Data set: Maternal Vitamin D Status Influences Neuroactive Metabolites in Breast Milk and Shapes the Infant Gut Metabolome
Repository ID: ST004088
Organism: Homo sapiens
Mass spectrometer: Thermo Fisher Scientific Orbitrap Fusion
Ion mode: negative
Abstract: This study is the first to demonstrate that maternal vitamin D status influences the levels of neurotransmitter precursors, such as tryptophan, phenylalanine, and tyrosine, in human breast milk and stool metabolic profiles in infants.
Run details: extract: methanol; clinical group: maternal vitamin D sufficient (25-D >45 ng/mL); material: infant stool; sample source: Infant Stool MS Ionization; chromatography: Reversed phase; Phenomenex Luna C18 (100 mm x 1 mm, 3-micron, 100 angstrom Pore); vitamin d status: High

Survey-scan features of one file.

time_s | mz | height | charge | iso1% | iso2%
2104 | 117.0192 | 2.6e4 | - | - | -
2107 | 362.9548 | 1.8e4 | - | - | -
2108 | 202.0713 | 1.9e4 | - | - | -
2108 | 576.9555 | 3.2e4 | - | - | -
2108 | 117.0192 | 3.0e4 | - | - | -
2109 | 202.0846 | 2.2e4 | - | - | -
2110 | 100.9335 | 2.8e4 | - | - | -
2110 | 146.9233 | 1.9e4 | - | - | -
2110 | 117.0192 | 3.8e4 | - | - | -
2112 | 115.9206 | 3.5e4 | - | - | -
2112 | 304.9139 | 1.9e4 | - | - | -
2112 | 319.8891 | 1.8e4 | - | - | -
2113 | 112.9855 | 4.2e4 | - | - | -
2113 | 322.8864 | 3.4e4 | - | - | -
2114 | 117.0192 | 9.3e4 | - | - | -
2114 | 146.9233 | 5.3e4 | - | - | -
2114 | 116.0352 | 1.9e4 | - | - | -
2115 | 192.9288 | 6.8e4 | 1 | 4 | -
2115 | 112.9855 | 6.0e4 | - | - | -
2115 | 189.9316 | 5.5e4 | - | - | -
2115 | 144.0666 | 5.5e4 | - | - | -
2115 | 144.9234 | 4.0e4 | - | - | -
2115 | 100.9335 | 3.6e4 | - | - | -
2115 | 145.9417 | 2.7e4 | - | - | -
2115 | 337.8620 | 1.8e4 | - | - | -
2115 | 158.0823 | 9.2e4 | - | - | -
2115 | 318.9889 | 1.8e4 | - | - | -
2116 | 362.9545 | 4.1e4 | - | - | -
2116 | 115.9206 | 4.0e4 | - | - | -
2116 | 117.9286 | 2.8e4 | - | - | -
2116 | 318.9681 | 2.6e4 | - | - | -
2116 | 576.9556 | 1.8e4 | - | - | -
2116 | 117.0192 | 7.9e4 | - | - | -
2117 | 340.8590 | 2.4e4 | - | - | -
2117 | 202.0715 | 2.0e4 | - | - | -
2119 | 158.0823 | 1.1e5 | - | - | -
2119 | 145.0506 | 2.4e4 | - | - | -
2119 | 117.0192 | 9.4e4 | - | - | -
2120 | 112.9855 | 6.9e4 | - | - | -
2120 | 100.9335 | 2.5e4 | - | - | -
